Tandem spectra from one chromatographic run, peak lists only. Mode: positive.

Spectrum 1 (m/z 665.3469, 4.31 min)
> 111.0460 1
> 119.0846 18
> 129.0588 1
> 131.0856 3
> 133.0639 13
> 195.1151 1
> 235.1446 1
> 237.1616 21
> 243.1046 1
> 249.1245 1
> 251.0920 1
> 251.1395 1
> 279.1223 8
> 291.1179 1
> 307.1167 1
> 369.2206 1
> 395.1838 1
> 411.1772 10
> 413.1914 1
> 421.2877 1
> 427.1776 1
> 429.1867 5
> 441.1907 3
> 531.2732 1
> 545.2474 2
> 545.2708 1
> 545.3788 1
> 545.4695 1
> 605.1440 1
> 605.2725 1
> 605.4125 4
> 620.2948 2
> 623.4377 1
> 633.4589 1
> 663.2078 1
> 665.3456 100

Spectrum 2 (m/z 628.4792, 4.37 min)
> 86.0970 1
> 104.1072 2
> 119.0854 1
> 133.0638 3
> 133.0839 1
> 135.0787 1
> 146.9804 1
> 165.0914 1
> 177.0897 34
> 223.0657 1
> 291.2285 1
> 331.2993 1
> 355.0653 1
> 359.2039 2
> 371.1031 1
> 413.2588 1
> 415.2321 7
> 415.2758 1
> 423.3853 1
> 485.3473 2
> 525.3273 1
> 527.3444 1
> 546.3494 1
> 568.3179 1
> 569.3551 24
> 610.5075 1
> 611.4289 6
> 611.4784 5
> 628.4761 100

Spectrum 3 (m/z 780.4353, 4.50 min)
> 146.9801 3
> 184.0720 15
> 219.1734 3
> 478.3188 2
> 512.4409 3
> 524.3268 1
> 575.4961 3
> 595.5244 1
> 597.4802 15
> 597.5123 3
> 636.4333 11
> 639.4982 4
> 695.5059 23
> 721.4713 29
> 762.5029 2
> 780.4302 100

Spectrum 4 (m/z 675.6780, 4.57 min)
> 104.1062 1
> 124.9989 3
> 184.0723 100
> 185.0753 36
> 186.0774 14
> 303.3041 4
> 321.3162 5
> 338.3412 43
> 657.5246 4
> 673.3469 3
> 675.6719 14

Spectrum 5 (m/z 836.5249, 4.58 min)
> 146.9833 1
> 184.0744 2
> 219.1796 1
> 220.1785 1
> 400.1464 1
> 488.2362 1
> 545.2714 1
> 567.2625 1
> 608.3298 1
> 618.3586 2
> 651.5426 2
> 653.4672 4
> 653.4865 2
> 696.5037 2
> 707.3776 1
> 763.4360 2
> 777.4698 11
> 819.4904 5
> 826.4846 1
> 836.5336 100

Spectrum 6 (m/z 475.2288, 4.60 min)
> 57.0728 1
> 117.0085 2
> 147.0190 9
> 147.1155 2
> 148.0224 5
> 148.1195 1
> 149.0238 3
> 149.1219 2
> 161.0232 1
> 165.0294 4
> 166.0332 2
> 167.0365 1
> 210.9914 2
> 212.9983 1
> 229.0050 2
> 231.0055 3
> 305.0350 2
> 306.0343 2
> 307.0351 2
> 307.1071 1
> 335.1761 2
> 345.0979 2
> 361.0992 3
> 362.0977 4
> 362.1954 1
> 363.0992 6
> 363.1691 3
> 363.1989 2
> 417.1599 5
> 418.1607 27
> 419.1625 100
> 419.2310 1
> 419.2581 3
> 475.2261 51

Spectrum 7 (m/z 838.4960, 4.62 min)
> 184.0731 12
> 217.0978 1
> 219.1742 1
> 402.1642 1
> 478.3296 2
> 602.3159 2
> 620.3291 2
> 655.4950 4
> 779.4804 7
> 780.5583 2
> 820.5490 4
> 821.6316 1
> 838.4931 100

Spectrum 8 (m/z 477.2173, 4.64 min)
> 57.0724 2
> 147.0192 3
> 147.1156 2
> 159.0789 3
> 187.1103 1
> 193.0403 3
> 197.1308 1
> 205.0395 2
> 213.1631 5
> 215.1420 12
> 223.0504 17
> 229.0035 2
> 241.0621 2
> 243.1723 4
> 271.2036 20
> 279.1129 27
> 281.1304 1
> 287.0225 2
> 297.1231 1
> 305.0323 17
> 305.1651 1
> 323.0424 1
> 335.1756 50
> 361.0947 39
> 379.1059 2
> 417.1571 100
> 435.1666 3
> 477.2156 3

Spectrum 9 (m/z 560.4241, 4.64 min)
> 88.0772 1
> 88.1129 35
> 147.1192 1
> 165.0905 1
> 223.0537 1
> 279.2274 1
> 361.1900 1
> 383.3168 1
> 412.3125 1
> 417.1612 1
> 473.3205 3
> 525.3474 2
> 525.4138 2
> 526.8835 1
> 542.4581 2
> 542.8141 2
> 544.8975 1
> 560.4209 100

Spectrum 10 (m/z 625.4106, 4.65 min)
> 119.0849 19
> 193.0395 2
> 215.1490 1
> 223.0500 11
> 225.0565 1
> 241.1951 2
> 271.2032 5
> 279.1134 7
> 281.1235 1
> 297.1267 2
> 335.1762 6
> 337.1851 2
> 397.0615 2
> 453.1226 12
> 456.1339 2
> 457.1337 2
> 509.1854 36
> 512.1944 3
> 513.1986 3
> 563.4506 1
> 565.2471 100
> 565.4360 3
> 566.2479 2
> 569.2615 3
> 607.4008 1
> 625.4100 73

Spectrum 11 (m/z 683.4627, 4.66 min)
> 223.0501 1
> 272.2069 2
> 279.1128 2
> 280.1167 1
> 335.1762 2
> 336.1800 3
> 337.1825 2
> 453.1233 1
> 454.1247 2
> 455.1277 2
> 509.1825 3
> 510.1875 10
> 511.1884 16
> 565.2476 1
> 566.2499 7
> 567.2518 17
> 621.3076 4
> 622.3120 14
> 623.3151 100
> 643.2929 9
> 683.4618 2

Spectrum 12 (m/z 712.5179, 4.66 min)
> 88.1120 100
> 89.1149 49
> 398.0562 8
> 411.2271 31
> 455.1308 25
> 510.1838 9
> 511.1693 26
> 621.3073 19
> 643.2788 30
> 643.3038 10
> 644.2958 49
> 695.4522 41

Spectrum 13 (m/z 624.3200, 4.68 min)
> 214.1664 1
> 215.1415 1
> 216.1453 1
> 223.0503 2
> 224.0536 2
> 225.0573 1
> 271.2038 1
> 272.2083 2
> 273.2100 1
> 274.2155 1
> 279.1145 1
> 280.1160 1
> 281.1197 2
> 282.1257 1
> 335.1762 1
> 336.1802 2
> 337.1842 1
> 338.1866 1
> 399.0674 1
> 434.1597 1
> 435.1571 2
> 436.1604 1
> 454.1230 1
> 455.1269 3
> 456.1300 3
> 509.1801 1
> 510.1886 2
> 511.1902 8
> 512.1932 13
> 566.2488 1
> 567.2530 3
> 568.2559 13
> 622.3094 1
> 624.3190 100

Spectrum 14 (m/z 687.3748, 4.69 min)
> 509.1876 2
> 621.3120 2
> 626.3134 1
> 627.3175 100
> 645.3275 74
> 646.3000 32
> 687.3782 7

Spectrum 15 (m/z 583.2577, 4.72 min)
> 215.1416 2
> 223.0509 6
> 224.0539 3
> 271.2051 2
> 272.2078 3
> 279.1131 4
> 280.1171 4
> 335.1765 3
> 336.1797 4
> 397.0582 1
> 453.1220 3
> 454.1255 8
> 509.1841 6
> 510.1880 27
> 565.2534 2
> 566.2524 100
> 583.2634 15

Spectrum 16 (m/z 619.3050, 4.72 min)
> 223.0544 82
> 271.2047 30
> 280.1180 61
> 297.1239 16
> 419.2303 19
> 431.1383 19
> 453.1217 78
> 509.1861 100
> 510.1870 82

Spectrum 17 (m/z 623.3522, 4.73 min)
> 57.0719 3
> 215.1425 6
> 216.1458 6
> 217.1486 3
> 223.0513 20
> 224.0545 16
> 225.0565 8
> 241.0612 3
> 244.9968 3
> 271.2052 9
> 272.2086 13
> 273.2123 10
> 279.1140 15
> 280.1176 19
> 281.1207 11
> 297.1232 3
> 298.1281 3
> 335.1772 9
> 336.1809 17
> 337.1837 14
> 378.0941 3
> 379.0957 3
> 398.0626 6
> 399.0656 5
> 433.1524 5
> 434.1574 15
> 435.1593 17
> 453.1220 7
> 454.1257 25
> 455.1287 31
> 509.1855 9
> 510.1889 55
> 511.1917 100
> 566.2514 19
> 567.2546 72
> 621.3126 4

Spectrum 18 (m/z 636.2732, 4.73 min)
> 147.1169 8
> 148.1210 14
> 161.0871 6
> 206.0517 7
> 216.1478 19
> 223.0489 41
> 224.0557 48
> 225.0584 28
> 241.0630 10
> 244.9991 10
> 245.1771 6
> 271.2084 8
> 279.1172 25
> 280.1194 42
> 281.1252 20
> 297.1237 10
> 298.1334 12
> 321.0271 13
> 335.1758 13
> 379.1131 12
> 398.0611 6
> 399.0625 9
> 433.1536 21
> 434.1558 32
> 435.1530 9
> 435.1708 13
> 454.1313 39
> 455.1280 56
> 509.1874 24
> 510.1892 35
> 511.1913 91
> 565.2511 20
> 566.2548 10
> 567.2502 10
> 621.3120 70
> 623.3130 100

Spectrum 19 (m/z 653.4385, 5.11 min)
> 59.0638 1
> 119.0849 44
> 133.1026 1
> 166.9471 2
> 203.1804 2
> 301.1408 3
> 309.1133 1
> 364.1719 2
> 481.0769 4
> 583.1015 59
> 593.3083 6
> 636.3235 3
> 653.4414 100

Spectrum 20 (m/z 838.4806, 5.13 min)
> 86.0964 1
> 184.0716 5
> 219.1694 1
> 514.4583 2
> 637.4874 6
> 638.4614 5
> 639.4424 5
> 639.5013 2
> 653.5519 6
> 655.4822 19
> 695.0267 2
> 697.5236 8
> 697.5553 2
> 698.5184 6
> 756.3796 1
> 778.5021 2
> 779.4797 41
> 779.5303 4
> 780.5441 8
> 807.5374 2
> 820.5978 13
> 822.4926 8
> 838.4781 100

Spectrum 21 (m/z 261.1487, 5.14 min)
> 98.9743 100
> 99.9809 17
> 116.9899 7
> 133.1027 8
> 140.0022 33
> 141.0068 16
> 159.9942 13
> 177.0080 5
> 178.0441 5
> 201.0558 37
> 218.1887 5

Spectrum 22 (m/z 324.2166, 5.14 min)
> 104.9881 5
> 149.0210 74
> 205.0821 23
> 263.9897 15
> 279.1565 100
> 307.1825 8
> 324.2189 4

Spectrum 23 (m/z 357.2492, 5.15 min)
> 79.0565 1
> 88.1096 1
> 95.0875 1
> 102.0935 1
> 104.1064 1
> 118.9195 10
> 133.0628 2
> 136.9326 1
> 162.9479 45
> 166.0622 2
> 180.9570 8
> 184.0711 6
> 199.1432 7
> 222.0109 4
> 225.1234 2
> 236.2379 11
> 239.1393 2
> 240.0295 6
> 252.1489 2
> 264.2650 6
> 264.2799 3
> 294.2149 5
> 340.3560 58
> 341.0892 11
> 348.2441 43
> 348.7429 8
> 357.2478 100

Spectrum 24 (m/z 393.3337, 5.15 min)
> 57.0727 1
> 57.0799 1
> 58.0750 1
> 69.0698 1
> 71.0882 2
> 113.1282 4
> 114.1377 5
> 122.0348 2
> 123.0362 2
> 149.0222 48
> 150.0261 44
> 151.0271 27
> 167.0329 6
> 168.0334 3
> 168.0417 5
> 169.0376 4
> 184.0762 3
> 280.1701 3
> 281.1696 4
> 393.3329 100

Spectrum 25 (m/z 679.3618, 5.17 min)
> 59.0622 11
> 86.0949 1
> 125.0006 7
> 184.0725 90
> 185.0752 26
> 186.0765 32
> 187.0795 10
> 188.0821 3
> 621.3110 3
> 622.4891 1
> 661.5438 4
> 675.5497 3
> 675.5742 1
> 677.4003 1
> 677.5469 1
> 679.3619 100

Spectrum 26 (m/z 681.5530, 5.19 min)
> 280.2641 1
> 453.1246 1
> 468.4739 2
> 474.4641 2
> 492.4753 2
> 498.4855 20
> 509.1818 2
> 565.2452 2
> 621.3069 7
> 622.4778 35
> 639.3231 1
> 681.5507 100

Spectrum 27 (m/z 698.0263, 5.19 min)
> 86.0968 1
> 146.9809 3
> 475.4697 2
> 493.4785 1
> 514.4587 15
> 515.4626 60
> 638.4505 25
> 639.4553 100
> 696.2840 2

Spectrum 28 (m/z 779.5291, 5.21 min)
> 104.1065 1
> 184.0735 9
> 185.0747 1
> 514.4592 12
> 596.4748 1
> 638.4515 23
> 697.5247 68
> 698.5270 1
> 719.2816 2
> 719.4988 1
> 777.5060 1
> 779.5319 100

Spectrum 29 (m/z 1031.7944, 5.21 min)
> 664.9830 1
> 694.5168 12
> 695.0184 4
> 697.5209 2
> 786.0497 2
> 837.4750 1
> 856.5513 1
> 856.5767 4
> 856.6163 1
> 1028.9641 2
> 1028.9968 1
> 1031.7874 100

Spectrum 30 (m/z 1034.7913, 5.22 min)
> 414.2733 2
> 514.4581 5
> 638.4535 20
> 639.4688 4
> 643.2905 2
> 689.5689 1
> 694.5186 1
> 697.5246 100
> 698.5288 22
> 1031.7792 1
> 1034.7925 38

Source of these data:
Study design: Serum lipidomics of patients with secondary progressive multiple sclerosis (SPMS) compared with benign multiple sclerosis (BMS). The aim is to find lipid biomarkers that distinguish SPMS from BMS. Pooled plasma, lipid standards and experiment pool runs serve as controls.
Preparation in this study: Serum lipid extraction.
This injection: run type: pooled QC; method: LC-QTOF positive mode
Project: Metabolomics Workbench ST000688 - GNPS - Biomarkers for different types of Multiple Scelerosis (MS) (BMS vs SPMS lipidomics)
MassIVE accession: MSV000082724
